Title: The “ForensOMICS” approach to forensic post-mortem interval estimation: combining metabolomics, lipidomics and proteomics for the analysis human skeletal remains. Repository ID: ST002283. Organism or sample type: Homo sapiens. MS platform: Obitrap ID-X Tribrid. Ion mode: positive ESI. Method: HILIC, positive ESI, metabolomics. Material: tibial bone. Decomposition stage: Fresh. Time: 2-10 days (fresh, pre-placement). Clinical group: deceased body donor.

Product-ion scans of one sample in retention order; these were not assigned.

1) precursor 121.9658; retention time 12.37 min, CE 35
{"x": [51.6156,57.8660,70.1644,74.4728,94.0648,107.4160],
 "RelativeIntensity": [62,71,55,69,100,58]}

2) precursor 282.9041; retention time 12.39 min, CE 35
{"x": [89.0592,165.0435,252.2350,258.7764],
 "RelativeIntensity": [100,33,37,28]}

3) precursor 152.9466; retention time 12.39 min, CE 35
{"x": [51.9752,68.0783,108.0439,125.0588],
 "RelativeIntensity": [55,54,100,53]}

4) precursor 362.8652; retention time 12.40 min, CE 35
{"x": [88.0482,100.0885,101.0991,164.9195,188.1396,200.1391,206.0831,226.8898,237.1910,260.0183,294.8778],
 "RelativeIntensity": [26,27,26,100,26,32,28,61,26,28,53]}

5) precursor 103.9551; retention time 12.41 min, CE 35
{"x": [55.9890,58.0648,60.0805,62.9287,64.0665,66.9547,88.0035],
 "RelativeIntensity": [33,100,64,81,36,33,30]}

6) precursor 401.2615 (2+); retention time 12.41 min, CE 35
{"x": [133.0851,134.4326,136.3338,143.0408,147.3407,147.3501,147.3590,147.3695,147.3785,167.8530,173.4636,182.1373,187.9208,193.7723,194.9111,208.9734,231.2789,247.9948,257.0367,365.6264,508.8367,638.4606],
 "RelativeIntensity": [60,41,46,51,82,92,100,59,49,55,59,53,52,47,54,47,50,58,58,56,67,75]}

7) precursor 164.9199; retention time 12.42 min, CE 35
{"x": [67.0439,103.9276,139.0445,164.9198],
 "RelativeIntensity": [63,46,53,100]}

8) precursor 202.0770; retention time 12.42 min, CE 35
{"x": [57.9067,58.0648,59.0663,68.0746,71.0755,81.9327,86.0961,98.9585,109.8503,121.1533,128.0578,137.9554,193.7783,202.0770],
 "RelativeIntensity": [3,4,3,3,4,3,8,3,4,3,3,3,3,100]}

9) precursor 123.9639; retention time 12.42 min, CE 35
{"x": [84.9679,112.0388],
 "RelativeIntensity": [70,100]}

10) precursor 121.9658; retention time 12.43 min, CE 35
{"x": [62.9289,93.0568],
 "RelativeIntensity": [100,90]}

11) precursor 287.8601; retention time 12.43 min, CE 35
{"x": [66.9279,73.0224,76.9819,82.0289,105.0571,133.8873,160.8468],
 "RelativeIntensity": [80,100,84,92,89,96,97]}

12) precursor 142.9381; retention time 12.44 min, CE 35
{"x": [70.0646,70.5478,89.4216,97.5913,97.6034,118.9671,120.6732,120.7223,124.8253],
 "RelativeIntensity": [90,100,78,85,80,85,86,79,86]}

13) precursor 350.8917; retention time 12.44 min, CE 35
{"x": [72.9869,171.1188,194.7940,262.1566,270.2290],
 "RelativeIntensity": [89,100,93,100,91]}

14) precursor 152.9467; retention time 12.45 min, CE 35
{"x": [53.9840,71.0930,83.9377,102.0603,108.0442,113.8469,126.0543,138.9504,146.9089],
 "RelativeIntensity": [60,75,72,63,100,75,63,60,70]}

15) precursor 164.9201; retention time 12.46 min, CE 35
{"x": [50.5186,61.7364,71.6362,83.2572,90.3878,110.4677,118.1597,145.8046,147.5442,152.5306,153.7926,164.9198],
 "RelativeIntensity": [48,57,51,48,50,50,50,52,56,62,56,100]}

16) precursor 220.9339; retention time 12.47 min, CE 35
{"x": [69.9830,80.0431,90.9763,112.0237,120.1396,124.8286,216.0978],
 "RelativeIntensity": [19,20,100,24,17,18,18]}

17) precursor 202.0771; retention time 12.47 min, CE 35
{"x": [61.0857,66.9611,86.0960,111.0794,131.1619,184.8543,202.0770],
 "RelativeIntensity": [3,3,6,4,3,3,100]}

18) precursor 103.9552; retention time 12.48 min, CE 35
{"x": [58.0648,60.0804,62.0556,62.9287],
 "RelativeIntensity": [57,61,28,100]}

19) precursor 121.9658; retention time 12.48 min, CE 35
{"x": [80.0490,94.0644,103.9891],
 "RelativeIntensity": [94,100,93]}

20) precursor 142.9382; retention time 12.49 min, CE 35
{"x": [50.7790,50.7891,52.7233,58.7022,59.9300,97.5354,103.5730,118.9668,119.9104],
 "RelativeIntensity": [58,50,55,51,65,51,57,100,54]}

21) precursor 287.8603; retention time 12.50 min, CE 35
{"x": [80.0054,86.0163,215.2000,265.9035],
 "RelativeIntensity": [85,84,100,85]}

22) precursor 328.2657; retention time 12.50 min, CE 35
{"x": [62.9657,75.0257,82.0326,82.0527,89.0592,93.0363,98.9837,117.0727,252.2296,283.1753,304.2296],
 "RelativeIntensity": [13,25,13,11,15,38,100,22,16,18,24]}

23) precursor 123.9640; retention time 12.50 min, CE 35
{"x": [64.9270,66.8862,107.0231,112.0387],
 "RelativeIntensity": [60,62,50,100]}

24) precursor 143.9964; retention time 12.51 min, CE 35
{"x": [66.0291,84.9593,98.0960],
 "RelativeIntensity": [52,100,96]}

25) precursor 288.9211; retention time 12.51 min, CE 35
{"x": [57.0696,63.0244,90.9762,171.1371],
 "RelativeIntensity": [92,29,93,100]}

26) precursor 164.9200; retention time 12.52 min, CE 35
{"x": [50.8819,57.0732,61.7123,62.3427,64.2564,66.1475,87.8084,87.8144,91.1553,109.3394,139.6180,149.1814,164.9197],
 "RelativeIntensity": [35,35,35,32,41,37,36,44,39,38,40,36,100]}

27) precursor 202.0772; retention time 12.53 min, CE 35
{"x": [58.0649,86.0961,130.1006,132.9427,146.9225,181.9701,202.0770],
 "RelativeIntensity": [6,6,3,4,4,4,100]}

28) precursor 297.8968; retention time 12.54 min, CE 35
{"x": [87.0437,92.9042,131.0683,159.1430],
 "RelativeIntensity": [100,66,53,64]}

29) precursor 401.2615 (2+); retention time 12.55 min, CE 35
{"x": [89.0593,92.2275,95.5091,97.1258,97.1405,103.1866,103.9567,107.9960,108.0618,108.3901,116.6180,125.5594,126.4004,138.9655,141.3026,153.9869,158.9626,173.4605,632.0939,793.6822],
 "RelativeIntensity": [11,7,8,8,9,8,9,10,9,7,9,12,10,10,13,13,12,100,17,19]}

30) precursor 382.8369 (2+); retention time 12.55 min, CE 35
{"x": [89.1396,106.2599,106.7755,113.8630,114.5218,122.4938,134.8576,141.2231,142.1737,142.9386,143.1280,164.4357,164.9198,173.4638,191.9739,192.9030,241.0414,270.8269,284.8691,369.0565,376.6015,705.6378],
 "RelativeIntensity": [5,6,6,5,6,6,8,8,6,7,7,8,100,31,9,9,8,10,51,10,10,8]}

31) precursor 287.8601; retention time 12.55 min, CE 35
{"x": [57.0782,58.3089,58.3812,59.4308,69.6006,85.9367,86.2090,92.6229,99.4939,105.6474,108.4159,110.7897,173.4583,173.4672,204.6534,283.6565],
 "RelativeIntensity": [24,23,25,25,24,25,23,27,26,29,27,30,100,47,24,26]}

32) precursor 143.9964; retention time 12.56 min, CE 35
{"x": [57.9345,59.0856,72.0803,84.9593,98.0961,116.9717],
 "RelativeIntensity": [52,48,52,90,86,100]}

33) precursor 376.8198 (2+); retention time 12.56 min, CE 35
{"x": [112.2581,115.0554,125.4129,135.0668,147.3379,147.3468,147.3558,147.3648,147.3728,147.3830,147.3918,151.9483,159.2229,160.5425,173.4605,176.7420,198.8948,216.9059,259.1695,278.8519,296.8623,376.8215],
 "RelativeIntensity": [12,10,15,12,22,37,38,29,21,16,17,18,13,15,40,16,37,23,18,39,100,20]}

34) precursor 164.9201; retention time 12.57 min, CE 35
{"x": [50.6577,55.7512,85.5544,89.5008,151.5338,155.4308,164.9197],
 "RelativeIntensity": [87,100,87,79,86,82,96]}

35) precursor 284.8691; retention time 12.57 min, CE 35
{"x": [60.5984,66.8304,76.8653,87.0688,89.2495,125.0086,164.9197,173.4611,184.3868],
 "RelativeIntensity": [16,16,15,14,13,15,55,100,16]}

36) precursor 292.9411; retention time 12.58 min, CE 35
{"x": [101.0593,119.0862,149.9434,178.8856,200.9482,208.0306,273.2498],
 "RelativeIntensity": [100,52,51,45,50,52,48]}

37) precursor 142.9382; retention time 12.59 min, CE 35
{"x": [53.5666,54.8256,56.4398,68.1150,74.3043,85.1270,86.4932,86.7423,89.5113,90.2483],
 "RelativeIntensity": [100,76,76,76,73,72,77,72,71,78]}

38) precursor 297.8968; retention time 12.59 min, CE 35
{"x": [72.5219,80.3296,87.0437,91.5710,105.5986,130.9983,173.4623,277.5305],
 "RelativeIntensity": [14,14,24,14,14,15,100,14]}

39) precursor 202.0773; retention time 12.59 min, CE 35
{"x": [55.0174,55.0320,58.0649,86.0959,132.0752,162.0002,202.0771],
 "RelativeIntensity": [3,3,4,5,3,3,100]}

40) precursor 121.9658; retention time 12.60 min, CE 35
{"x": [62.9288,93.0571],
 "RelativeIntensity": [95,100]}

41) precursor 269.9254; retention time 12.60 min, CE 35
{"x": [57.0695,88.0607,176.2170,188.9262],
 "RelativeIntensity": [100,76,78,78]}

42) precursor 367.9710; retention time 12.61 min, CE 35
{"x": [90.9721,101.0594,111.9348,120.9561,137.9826,311.9995],
 "RelativeIntensity": [20,32,17,77,100,19]}

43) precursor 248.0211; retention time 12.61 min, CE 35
{"x": [57.7271,59.3765,87.0792,94.7599,109.7631,118.2797,124.9547,173.4604,212.5028,245.5522],
 "RelativeIntensity": [10,9,9,12,10,10,11,100,11,13]}

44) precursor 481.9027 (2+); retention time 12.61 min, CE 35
{"x": [104.7727,120.4222,121.6656,124.7974,133.0861,155.3797,162.4543,173.4603,174.0083,176.6892,179.5060,194.6889,207.5768,210.4653,251.9146,268.9415,269.9253,351.4918,362.9947,366.9102,496.4185,610.7933],
 "RelativeIntensity": [6,7,8,8,10,9,10,61,10,9,9,13,11,9,15,29,100,11,11,16,14,12]}

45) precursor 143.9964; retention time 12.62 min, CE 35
{"x": [57.9346,84.9594,86.8955,90.9922,98.0960],
 "RelativeIntensity": [44,51,38,33,100]}

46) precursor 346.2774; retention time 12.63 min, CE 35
{"x": [68.0771,75.0257,77.0484,93.0362,107.0147,109.8956,112.0986,117.0727,146.8908,163.1609,165.9578,286.2188,302.9077,304.2295],
 "RelativeIntensity": [21,100,19,89,31,20,24,45,18,20,18,27,20,77]}

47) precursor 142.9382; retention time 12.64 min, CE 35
{"x": [51.1968,52.3832,54.9170,59.2797,75.6863,83.7714,90.5929,106.0604,112.7931],
 "RelativeIntensity": [77,80,83,92,74,79,90,100,90]}

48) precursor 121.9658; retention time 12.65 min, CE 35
{"x": [58.9675,62.9288,94.0645],
 "RelativeIntensity": [69,100,94]}

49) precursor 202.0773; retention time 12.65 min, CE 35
{"x": [68.0947,86.0962,102.0906,130.9867,146.8630,202.0770],
 "RelativeIntensity": [3,5,5,3,4,100]}

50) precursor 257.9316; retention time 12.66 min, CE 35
{"x": [96.8436,114.3773,142.9380,173.4622,192.0993,203.6808],
 "RelativeIntensity": [10,9,91,100,11,10]}

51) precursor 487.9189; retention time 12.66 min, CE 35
{"x": [123.0713,142.9379,150.1793,156.1846,240.9055,257.9312,432.0053],
 "RelativeIntensity": [13,100,11,12,25,26,13]}

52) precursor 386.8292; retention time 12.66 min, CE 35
{"x": [68.0810,158.0804,171.8765,208.9047,253.1893,288.3152,289.8440],
 "RelativeIntensity": [27,23,27,100,28,29,28]}

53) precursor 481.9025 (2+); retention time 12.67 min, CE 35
{"x": [122.2249,132.6450,135.4146,135.5801,136.1619,165.2481,173.4593,183.2576,207.6258,213.6071,246.7156,251.9147,268.9404,269.9248,279.1777,287.9353,366.9097,367.8923,476.0164,681.6227,794.3521,868.5757],
 "RelativeIntensity": [9,8,9,10,8,11,38,12,10,11,13,15,17,100,12,14,16,14,13,13,14,13]}

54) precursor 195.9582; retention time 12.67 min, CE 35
{"x": [58.4037,60.1807,70.2556,92.5861,107.0492,118.9656,122.7087,143.3878,147.3383,147.3484,147.3569,147.3668,147.3750,147.3842,173.4572,173.4642],
 "RelativeIntensity": [40,39,47,37,39,41,39,44,49,67,100,83,69,47,55,69]}

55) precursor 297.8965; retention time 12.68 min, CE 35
{"x": [86.9868,87.0436,97.9188,256.0688,274.8810,275.3199],
 "RelativeIntensity": [64,91,55,64,100,61]}

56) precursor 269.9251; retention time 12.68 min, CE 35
{"x": [73.0868,88.0434,103.0163,103.9673],
 "RelativeIntensity": [88,92,100,93]}

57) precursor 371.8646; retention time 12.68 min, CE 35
{"x": [71.0556,89.0592,151.8781,192.9791,246.3090,274.8807,292.8910],
 "RelativeIntensity": [13,14,12,14,14,100,18]}

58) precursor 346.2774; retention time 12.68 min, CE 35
{"x": [65.8979,75.0257,84.1022,93.0362,116.0924,117.0726,120.1232,156.9881,172.0068,286.2192,304.2292],
 "RelativeIntensity": [16,45,18,100,18,43,18,22,16,19,80]}

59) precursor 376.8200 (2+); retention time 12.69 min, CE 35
{"x": [137.5538,147.0901,147.3462,147.3552,147.3635,147.3727,147.3807,161.6154,173.4606,180.1352,198.8955,252.5681,258.5574,271.1451,296.8625,309.9176,316.9485,328.4982,371.5147,433.2076,461.2550,723.9463],
 "RelativeIntensity": [19,21,28,42,46,24,23,21,61,23,40,21,27,25,100,24,24,24,22,24,26,25]}

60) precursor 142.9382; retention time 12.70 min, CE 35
{"x": [51.2634,59.9298,84.3756,114.2967,137.6808,140.9313],
 "RelativeIntensity": [99,100,81,93,94,86]}

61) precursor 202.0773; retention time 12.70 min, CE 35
{"x": [86.0961,99.9875,131.1732,202.0770],
 "RelativeIntensity": [4,4,3,100]}

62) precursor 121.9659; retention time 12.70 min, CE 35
{"x": [62.9288,93.0570],
 "RelativeIntensity": [55,100]}

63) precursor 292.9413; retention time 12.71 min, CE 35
{"x": [100.5589,101.0592,101.6757,101.7166,107.1645,116.8333,118.1678,144.4585,146.3047,173.4560,173.4646,236.5603,243.6541],
 "RelativeIntensity": [37,34,33,42,34,30,38,32,32,80,100,37,33]}
